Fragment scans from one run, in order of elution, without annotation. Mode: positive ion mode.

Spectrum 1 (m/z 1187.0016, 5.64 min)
minor (<20%): 1172.070 1171.037 1126.834 1113.973 1112.987 1104.878 1089.025 1031.010 1030.977 1008.034 949.004 844.028 597.018 433.006 351.001 268.997
major (>20%): 1007.032 925.020 843.024 761.018 679.016 515.013

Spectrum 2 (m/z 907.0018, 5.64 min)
minor (<20%): 863.784 862.782 862.750 816.874 787.331 786.843 784.981 780.766 775.878 746.336 745.861 726.919 620.972 538.976 496.963 433.011 414.949 268.996
major (>20%): 824.978 742.975 660.967 578.963

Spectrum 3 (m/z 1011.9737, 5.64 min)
minor (<20%): 949.004 948.965 921.817 891.967 890.949 831.961 831.926 515.019 515.001 456.967 433.007 269.000
major (>20%): 866.987 784.981 702.972 620.973 538.972

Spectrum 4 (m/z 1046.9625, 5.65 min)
minor (<20%): 986.833 964.934 956.920 945.776 926.865 920.809 882.820 838.825 597.012 270.004
major (>20%): 1016.839 1002.838 1002.796 986.957 986.783 926.896 904.784 885.897 515.003 433.008 268.997 186.994

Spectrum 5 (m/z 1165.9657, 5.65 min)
minor (<20%): 1165.963 1125.488 1124.984 1045.839 1044.819 1015.814 961.476 920.470 919.990 919.964 878.969 837.966 515.013 433.003 269.000
major (>20%): 1084.475 1083.975 1043.470 1042.979 1002.471 1001.970 960.970

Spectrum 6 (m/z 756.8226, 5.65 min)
minor (<20%): 751.904 696.991 674.819 650.838 644.935 634.798 586.906 562.953 562.932 432.992 293.962 271.000 104.992
major (>20%): 750.896 668.893 603.937 592.809 568.837 292.962 269.000 186.995 128.952

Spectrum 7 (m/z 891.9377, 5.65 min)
minor (<20%): 856.876 768.957 727.976 726.931 615.906 563.950 292.965 186.994
major (>20%): 821.435 820.931 809.945 780.419 779.925 739.421 738.920 727.935 697.923 656.913 645.942 644.939 562.934 268.997

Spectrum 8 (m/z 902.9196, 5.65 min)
minor (<20%): 862.430 861.956 861.922 809.951 780.991 727.937 698.421 674.808 658.778 656.928 645.936 644.935 563.933 292.957 269.000
major (>20%): 821.426 820.928 780.424 779.922 739.425 738.923 697.924

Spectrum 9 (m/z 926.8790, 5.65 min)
major (>20%): 885.881 861.938 845.371 844.908 844.877 821.415 820.932 803.883 779.926 762.868 745.851 738.908 717.312 716.829 697.937 697.917 680.023 599.015 598.001 597.027 517.015 515.005

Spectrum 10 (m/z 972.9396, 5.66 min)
minor (<20%): 972.951 931.968 891.462 849.945 844.892 809.444 803.891 767.931 716.826 562.920 480.924 269.001
major (>20%): 890.950 808.943 726.940 644.933

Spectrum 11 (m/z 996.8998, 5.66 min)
minor (<20%): 996.897 972.965 956.419 955.915 915.410 890.956 875.780 874.411 873.907 854.795 833.403 808.947 791.906 726.946 668.896 644.927
major (>20%): 914.913 832.908 750.904

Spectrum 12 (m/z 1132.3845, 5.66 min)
minor (<20%): 1091.897 1072.897 1050.885 1050.749 1020.877 996.903 981.751 979.883 922.345 873.903 826.754
major (>20%): 1102.886 1091.416 1061.885 1061.860 1050.380 1009.414 952.720 914.910 832.901 764.735 750.889

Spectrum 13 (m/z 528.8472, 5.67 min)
minor (<20%): 398.925 356.913 342.888 340.880 292.964 274.912 250.955 234.916 128.952
major (>20%): 446.846 316.921

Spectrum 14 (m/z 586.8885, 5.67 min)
minor (<20%): 504.890 128.953
major (>20%): 422.889 340.886

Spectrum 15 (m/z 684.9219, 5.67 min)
minor (<20%): 562.945 499.837 498.970 480.971 430.091 429.104 422.890 356.912 355.068 316.924 274.915 221.082 128.951
major (>20%): 520.920 504.892 480.931 438.919 398.926

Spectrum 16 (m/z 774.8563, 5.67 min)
minor (<20%): 692.896 692.877 572.792 544.893 530.829 520.930 520.913 504.885 480.937 480.922 438.914 398.928 398.916
major (>20%): 692.851 610.858 528.862 528.843 486.843

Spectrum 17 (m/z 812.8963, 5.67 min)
minor (<20%): 750.939 750.923 699.775 692.838 692.817 670.913 658.802 627.847 610.843 486.840 462.872 128.952
major (>20%): 708.902 708.872 692.862 668.900 658.770 626.890 610.864 586.898 544.885 528.849

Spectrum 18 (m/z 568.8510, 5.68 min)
minor (<20%): 552.825 446.856 446.843 422.892 360.882 340.881 128.952
major (>20%): 486.842 462.883 380.877

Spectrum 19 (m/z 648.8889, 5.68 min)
minor (<20%): 544.901 486.856 486.807 462.820 422.874 420.910 128.955
major (>20%): 504.885 462.889 462.877 422.887 380.882

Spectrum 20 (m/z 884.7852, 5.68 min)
minor (<20%): 822.733 780.782 740.793 740.762 658.797 636.818 636.794 606.295 594.810 422.888
major (>20%): 822.783 605.798 592.807

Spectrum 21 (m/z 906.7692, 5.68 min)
minor (<20%): 846.734 822.812 822.763 780.808 780.763 740.790 731.754 698.764 678.766 659.274 636.808 605.798 592.801
major (>20%): 862.779 658.778

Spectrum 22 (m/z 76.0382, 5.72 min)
minor (<20%): 60.048 59.014 47.013
major (>20%): 58.067 43.005

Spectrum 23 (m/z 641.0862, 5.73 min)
minor (<20%): 641.092 309.009 211.995
major (>20%): 521.048 401.005 332.039

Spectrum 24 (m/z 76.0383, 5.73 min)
minor (<20%): 60.046 54.012 42.008
major (>20%): 58.065 43.006

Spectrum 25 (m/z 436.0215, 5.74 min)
minor (<20%): 331.941 315.985 309.003 263.984 169.981 128.948 120.006
major (>20%): 332.040 233.976 211.996

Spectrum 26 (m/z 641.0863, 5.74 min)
minor (<20%): 641.089 436.958 233.977 211.997 128.954
major (>20%): 521.047 401.006 332.039

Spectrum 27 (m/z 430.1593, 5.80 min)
minor (<20%): 412.162 355.152 271.126 229.121 229.110 128.951 70.068
major (>20%): 430.159

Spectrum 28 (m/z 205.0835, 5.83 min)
minor (<20%): 157.060 112.038 111.053 103.049 102.056 97.042 94.029 87.045 85.026 84.076 83.060 70.065 70.027 69.046 68.049 56.048
major (>20%): 130.049 84.043

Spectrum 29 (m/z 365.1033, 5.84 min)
minor (<20%): 192.084 128.952
major (>20%): 365.099 203.052 185.041

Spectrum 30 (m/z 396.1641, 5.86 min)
minor (<20%): 174.081 154.089 112.087
major (>20%): 238.110 202.099 190.092 95.060 84.080

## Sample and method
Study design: Metabolites in vinegar were profiled by UPLC-QTOF-MS.
Preparation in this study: UPLC-QTOF-MS of vinegar, positive mode.
Run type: pooled QC
Method: positive mode UPLC-QTOF
Title: Analysis of metabolites in vinegar using UPLC-Qtof-MS
Tags: vinegar
Accession: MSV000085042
